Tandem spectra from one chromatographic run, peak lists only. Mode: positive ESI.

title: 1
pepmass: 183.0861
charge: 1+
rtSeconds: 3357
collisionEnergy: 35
mz_array: [164.9873,146.9690,129.0153,141.9354,111.0273,68.9406,99.0708]
intensity_array: [100,62,11,6,4,4,3]

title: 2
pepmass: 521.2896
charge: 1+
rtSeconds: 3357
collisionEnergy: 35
mz_array: [391.2660,503.4108,359.3528,373.3918]
intensity_array: [100,19,5,4]

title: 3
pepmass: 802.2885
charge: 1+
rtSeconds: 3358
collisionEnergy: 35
mz_array: [784.4819,654.3842,672.3614,783.4542,671.5479,655.4438,673.3511,653.5272,726.3474,766.2249,578.3338,597.3600,596.5010,579.3690,595.8001,259.2114,568.4648,708.2954,491.4259,636.4996,707.4254,725.2233,509.3105,490.3653,275.2085,380.2896,766.8568,493.3603]
intensity_array: [100,84,56,33,29,28,16,14,14,13,13,9,9,8,8,8,7,7,6,5,4,4,4,4,3,3,3,3]

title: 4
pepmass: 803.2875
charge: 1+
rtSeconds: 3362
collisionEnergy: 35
mz_array: [785.3962,655.3445,673.3591,579.3348,597.2894,767.3907,727.3393,656.4118,569.3870,786.3872,637.4073,674.3734,259.1906,709.3001,551.3382,493.3690,491.3301,509.3623]
intensity_array: [100,83,53,18,16,13,11,10,9,9,8,8,6,5,4,4,4,3]

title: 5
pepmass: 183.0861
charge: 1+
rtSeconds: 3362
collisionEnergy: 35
mz_array: [165.0010,146.9787,129.0367,141.9270,68.9466,98.9131,110.9696]
intensity_array: [100,64,11,5,4,3,3]

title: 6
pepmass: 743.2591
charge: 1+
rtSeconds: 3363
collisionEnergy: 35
mz_array: [613.2809,595.3432,725.2960,343.2842,667.5073,594.5080,433.3633,509.2862,573.2079]
intensity_array: [100,66,57,33,13,7,7,6,3]

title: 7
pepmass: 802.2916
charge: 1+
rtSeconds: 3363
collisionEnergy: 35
mz_array: [784.4783,654.4284,672.3681,671.4454,783.5208,655.4279,653.4470,726.4434,766.3963,579.3555,578.2736,673.3973,568.3304,597.4445,596.2881,259.2971,725.3860,708.4900,492.3427,636.3140,637.3182,491.2506,550.2637,707.3577,569.4687,727.4688,595.3438,493.3265]
intensity_array: [100,91,57,34,26,19,18,15,13,13,12,11,9,9,8,8,8,6,5,5,5,4,4,4,4,4,4,3]

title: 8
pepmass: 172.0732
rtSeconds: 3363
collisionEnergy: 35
mz_array: [130.8802,154.0818,144.0313]
intensity_array: [100,16,3]

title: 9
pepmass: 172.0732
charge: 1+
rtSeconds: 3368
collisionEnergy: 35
mz_array: [130.8566,154.0793,144.0734]
intensity_array: [100,16,5]

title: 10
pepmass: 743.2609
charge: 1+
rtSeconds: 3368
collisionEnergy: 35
mz_array: [725.4958,595.3162,613.5150,612.8818,724.5461,343.2892,667.3868,577.2635,433.4047,509.2501,707.4702]
intensity_array: [100,46,34,19,15,12,10,10,6,4,4]

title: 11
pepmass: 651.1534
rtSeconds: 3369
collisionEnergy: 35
mz_array: [271.0680,519.1945,433.2222,565.1628]
intensity_array: [100,62,6,6]

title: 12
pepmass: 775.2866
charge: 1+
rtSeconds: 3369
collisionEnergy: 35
mz_array: [757.4659,627.3360,743.3217,739.4241,756.3481,645.3587,595.2210,725.3699,609.0632,699.3284,527.1599,613.3169,707.4587,721.4371,591.2772,577.4947,663.3412]
intensity_array: [100,23,20,19,10,10,9,8,8,5,5,5,5,4,3,3,3]

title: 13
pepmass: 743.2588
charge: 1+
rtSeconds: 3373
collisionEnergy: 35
mz_array: [725.4485,724.8235,595.3649,613.2495,577.3912,559.3849,667.3047,433.2667,311.2210,343.2276,576.6986,707.0358,491.3699,649.4278,545.2055,509.1620,689.4237,499.4240,455.3218,707.7048,473.3186,415.3904]
intensity_array: [100,51,49,36,28,15,12,12,11,8,6,6,5,5,4,4,4,4,4,3,3,3]

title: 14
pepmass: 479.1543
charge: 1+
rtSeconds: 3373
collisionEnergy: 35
mz_array: [231.0981,175.0736]
intensity_array: [100,10]

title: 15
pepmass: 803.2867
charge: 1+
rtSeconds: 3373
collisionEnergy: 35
mz_array: [785.4052,655.4459,673.3793,784.3410,672.3547,579.3005,654.3791,597.3702,727.3019,637.5182,569.3524,767.4250,259.2609,726.2465,509.2970,551.5726,674.2729,709.3615,636.5534,596.1872,511.1433,275.1334]
intensity_array: [100,76,64,27,23,21,18,18,17,11,10,9,7,5,5,5,5,5,4,4,4,4]

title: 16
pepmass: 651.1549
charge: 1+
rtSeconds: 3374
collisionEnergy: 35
mz_array: [271.1894,519.2640,565.2491,433.0904,633.3008]
intensity_array: [100,66,7,7,4]

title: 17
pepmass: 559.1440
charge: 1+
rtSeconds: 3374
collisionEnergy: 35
mz_array: [541.2326,549.4624,527.3443,540.3496,522.5296,484.5630,523.4418,526.3522,346.6785,411.3699,215.1735,474.8527,467.0125,509.3433,506.5421,473.3391,530.5897,543.3339,525.4924,499.3431,426.3180,207.2579,429.4169,551.5742,550.4403,493.3290,517.9672,394.4597,449.4261,528.1440,465.8564,497.5569,495.5654,177.2211,341.3080]
intensity_array: [100,42,36,36,22,18,18,14,9,9,8,8,6,6,6,5,5,5,5,5,4,4,4,4,4,4,4,4,3,3,3,3,3,3,3]

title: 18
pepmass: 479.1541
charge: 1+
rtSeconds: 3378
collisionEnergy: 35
mz_array: [231.1319,174.9754]
intensity_array: [100,10]

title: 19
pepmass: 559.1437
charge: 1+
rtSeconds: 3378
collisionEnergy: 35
mz_array: [541.3981,540.5016,527.2751,549.6286,484.2842,523.4184,485.4614,499.1476,531.3200,475.6885,494.0814,511.7507,406.8052,522.2767,380.3121,515.5194,543.3830,513.0815,435.3533,446.8142,476.9484,389.1790,460.1970,393.7797,462.3055,211.0209,504.8223,370.1807,451.3434,497.4121,425.0620,238.8899,311.2718,517.3073,366.0475,481.2925]
intensity_array: [100,61,37,29,24,22,15,13,12,12,9,8,7,7,7,7,6,6,6,6,6,5,5,5,5,5,5,5,4,4,4,4,3,3,3,3]

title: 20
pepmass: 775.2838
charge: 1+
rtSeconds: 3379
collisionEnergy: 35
mz_array: [757.2131,739.3340,721.3176,725.3425,609.3376,645.4097,627.3422,699.3403,743.3660,595.3856,527.3363,738.4992,447.2382,707.2529,465.1409,626.4159,663.3196,591.5189,483.3648,590.8755,681.4111,720.5916,311.2133,577.3021]
intensity_array: [100,32,17,16,16,15,13,12,11,9,8,7,7,5,5,4,4,4,4,4,4,3,3,3]

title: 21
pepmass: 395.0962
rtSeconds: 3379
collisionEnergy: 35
mz_array: [146.9652,377.2401,291.1454,165.0962,385.4608,118.9598,356.4151]
intensity_array: [100,17,15,4,4,4,3]

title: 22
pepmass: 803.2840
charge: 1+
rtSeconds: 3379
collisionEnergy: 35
mz_array: [655.4004,785.3822,673.3666,784.3705,654.3499,637.4240,579.3607,672.3101,767.4947,509.2448,597.3559,491.3130,727.4571,347.2633,569.4707,551.3510,277.1102,381.2450,726.3054,275.2711,585.1857,709.4603,636.3024,708.3834,493.2715]
intensity_array: [100,72,32,25,22,17,16,12,12,11,8,7,6,5,5,5,4,4,4,4,4,4,3,3,3]

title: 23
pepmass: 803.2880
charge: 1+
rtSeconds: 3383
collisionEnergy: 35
mz_array: [655.4124,785.3976,654.4977,637.4090,673.3310,784.3770,767.3970,491.3082,347.2682,509.3104,579.3840,672.4745,275.2267,636.5677,727.2524,551.4914,527.3999,511.3126,277.1776,477.3015,766.3976,709.3266,597.4664]
intensity_array: [100,74,35,31,23,22,21,15,13,11,10,8,7,7,6,5,4,4,4,4,4,3,3]

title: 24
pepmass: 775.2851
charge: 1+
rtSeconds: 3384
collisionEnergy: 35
mz_array: [757.3933,739.3332,756.7588,627.3582,609.3327,725.4307,645.3709,721.5182,699.2892,527.2553,447.2960,595.4429,743.3325,738.5314,591.3989,465.1678,720.9134,681.4710,577.4532,311.2375,707.4833,483.4062,387.3144,626.4516,613.4206]
intensity_array: [100,57,41,25,22,21,19,17,16,12,12,11,11,11,9,9,8,6,5,5,5,4,4,3,3]

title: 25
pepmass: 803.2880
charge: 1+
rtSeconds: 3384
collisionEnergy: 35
mz_array: [655.4202,785.3570,637.4292,673.3266,656.4750,767.3566,786.5027,347.2363,491.2970,509.3019,579.3261,275.2154,638.4116,727.3057,477.1933,277.1743,768.4783,511.3056,381.3250]
intensity_array: [100,62,22,21,19,16,14,10,9,9,8,6,6,5,4,4,4,3,3]

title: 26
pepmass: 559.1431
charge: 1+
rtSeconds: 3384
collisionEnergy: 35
mz_array: [541.3795,540.3524,549.3784,523.2881,484.8041,522.2841,439.2394,532.2560,509.7903,411.4007,525.4197,233.2253,512.2214,515.3382,379.2867,413.0350,493.0489,550.8104,429.4384,399.9454,461.2858,353.3638,494.0104,531.5515,499.4258,352.1921,313.1959,469.4990,466.1461,473.3069,435.7712,426.3342,428.3864,295.0596,225.2164,346.2107]
intensity_array: [100,63,33,21,19,15,13,12,10,9,8,8,7,7,7,7,6,6,6,6,6,6,6,5,5,5,5,5,5,5,5,4,4,4,4,4]

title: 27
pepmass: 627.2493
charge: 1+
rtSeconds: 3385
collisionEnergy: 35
mz_array: [609.4556,479.4288,401.3594,608.4616,478.8048,403.3644,277.1631,461.3278,533.3967,419.3713,235.1870,497.2824,549.4498,551.3376,473.3614,293.1721,567.4159,301.2775,311.1309,181.1928,239.1953,315.2981,565.5503,273.1629,591.4185,317.3273,221.2045,463.3995,496.6745,385.4644,566.4160,297.3548,562.2776,581.5086,589.1181,481.4875]
intensity_array: [100,35,24,21,15,15,15,14,10,10,9,9,9,9,8,8,6,6,5,5,5,5,5,4,4,4,4,4,4,4,3,3,3,3,3,3]

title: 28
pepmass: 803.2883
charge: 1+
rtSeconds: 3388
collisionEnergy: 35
mz_array: [655.3584,785.3938,637.4233,673.3285,767.3785,656.4023,347.1932,491.3387,509.3002,786.4559,579.2793,275.1997,727.3295,638.4583,277.1503,477.3747,527.2782,768.3741]
intensity_array: [100,65,25,19,17,15,11,10,10,10,8,5,5,5,4,3,3,3]

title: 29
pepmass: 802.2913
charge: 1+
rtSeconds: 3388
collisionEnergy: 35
mz_array: [654.4108,784.5012,636.4097,655.4632,672.4218,653.5319,766.3544,783.5549,346.2661,637.3889,275.1739,509.3983,578.2422,491.4178,671.3640,508.3010,490.4617,476.3636,726.3829,765.4343,725.2538,673.4932,276.1617,635.5444,526.3338,579.2614,380.2105,708.3171]
intensity_array: [100,71,28,28,22,22,22,20,10,10,9,9,9,9,7,7,6,5,4,4,4,4,4,4,4,3,3,3]

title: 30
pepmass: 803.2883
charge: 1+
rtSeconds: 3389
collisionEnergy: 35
mz_array: [656.4552,786.3855,655.6563,638.4575,768.4217,674.3965,657.3952,787.4186,510.3851,492.3617,347.2172,637.6574,580.3490,673.5681,277.1715,728.3434,675.3788,639.4707,348.2266,769.5186,511.3571,276.2570,275.2330,509.3669]
intensity_array: [100,84,27,23,22,20,18,16,9,8,8,7,7,6,5,4,4,4,4,4,4,3,3,3]

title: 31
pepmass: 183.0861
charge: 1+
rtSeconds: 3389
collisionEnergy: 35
mz_array: [165.0036,146.9476,129.0148,141.9199,68.9150,111.0146]
intensity_array: [100,62,11,4,4,3]

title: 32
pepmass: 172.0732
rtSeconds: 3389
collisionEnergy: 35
mz_array: [130.9424,154.1129,129.8737]
intensity_array: [100,10,5]

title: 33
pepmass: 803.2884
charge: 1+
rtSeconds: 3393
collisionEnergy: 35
mz_array: [655.3909,785.3481,637.4106,673.3503,767.4063,656.4669,347.2009,491.3179,786.4863,509.2965,579.3832,275.2360,277.1347,638.5082,727.2899,511.3633,768.4890,477.3878]
intensity_array: [100,66,25,20,18,13,10,9,9,9,8,5,5,4,4,3,3,3]

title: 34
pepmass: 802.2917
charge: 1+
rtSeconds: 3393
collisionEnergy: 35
mz_array: [654.4532,784.4182,636.4194,783.6093,655.4067,766.4041,672.3965,653.5253,346.2398,509.4117,637.4481,491.4222,275.2525,578.3558,671.3331,726.3287,490.2134,673.5351,508.3906,476.3151,347.3027,276.2391,765.4343,526.2488,579.3616,277.1248]
intensity_array: [100,75,26,26,24,22,21,17,12,10,9,9,7,7,7,6,5,5,5,5,4,3,3,3,3,3]

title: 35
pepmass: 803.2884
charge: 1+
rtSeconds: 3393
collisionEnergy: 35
mz_array: [656.4222,786.3917,638.4376,657.4134,674.3355,768.4056,655.4288,787.4897,347.1938,492.3679,580.4203,639.5353,510.3857,769.5446,673.4758,637.5369,675.3199,275.2029,277.1791,511.3263,348.1987,728.3060,509.4196,276.2302]
intensity_array: [100,77,26,25,21,21,20,18,10,8,8,7,6,6,6,5,5,5,5,4,4,4,3,3]

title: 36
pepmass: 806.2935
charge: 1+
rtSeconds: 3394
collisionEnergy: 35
mz_array: [657.4436,787.3617,639.4112,675.3198,769.4243,656.6900,658.5378,788.4473,347.2303,511.3364,493.3388,581.4329,277.1097,655.4239,729.3830,638.5949,640.5061,674.3500,275.2542,477.3716,348.2830]
intensity_array: [100,84,26,24,23,21,13,12,10,9,8,7,6,6,5,5,5,4,3,3,3]

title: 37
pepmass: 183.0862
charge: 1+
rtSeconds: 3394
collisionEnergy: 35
mz_array: [165.0043,146.9848,129.0145,141.9815,68.9253,110.9939]
intensity_array: [100,63,11,6,4,3]

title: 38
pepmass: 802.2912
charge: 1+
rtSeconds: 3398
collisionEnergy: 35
mz_array: [654.4280,784.3836,636.4194,672.3338,783.4075,655.3952,653.3434,766.4500,671.3448,637.4676,509.3340,491.3500,346.1447,275.2292,673.2938,578.3292,765.6187,490.2786,726.3211,510.2648,276.1363,508.3965,725.3144,635.5541,345.1406,579.3761]
intensity_array: [100,69,24,21,20,19,19,14,13,10,8,8,8,7,6,5,5,5,4,4,4,4,4,4,4,3]

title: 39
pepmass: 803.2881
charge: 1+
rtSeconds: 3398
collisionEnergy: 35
mz_array: [656.4139,786.4050,638.4622,768.4229,674.4399,655.3935,657.3885,787.4787,347.2098,510.3765,492.3994,580.4178,673.6976,637.5328,348.2265,277.1950,275.2463,639.4039,509.4705,728.3085,511.2659,675.4727,491.3500,276.2142]
intensity_array: [100,78,20,19,18,17,14,11,8,7,7,6,6,5,4,4,4,4,4,4,3,3,3,3]

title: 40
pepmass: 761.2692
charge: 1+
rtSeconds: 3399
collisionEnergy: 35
mz_array: [743.4072,613.4023,725.3874,742.5761,631.4970,612.5804,595.3509,724.6650,630.8513,685.5013,567.5463,527.4694]
intensity_array: [100,91,65,24,17,16,16,12,8,6,4,4]

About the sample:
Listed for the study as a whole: Petroselinum crispum, blank sample
Instrument: LTQ-FT (Thermo Fisher Scientific)
This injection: tissue: root; organism: Petroselinum crispum; treatment: cultivation shelf grown, 15N labeled; cultivar: Paramount
Project: LC-MS analysis of parsley
Repository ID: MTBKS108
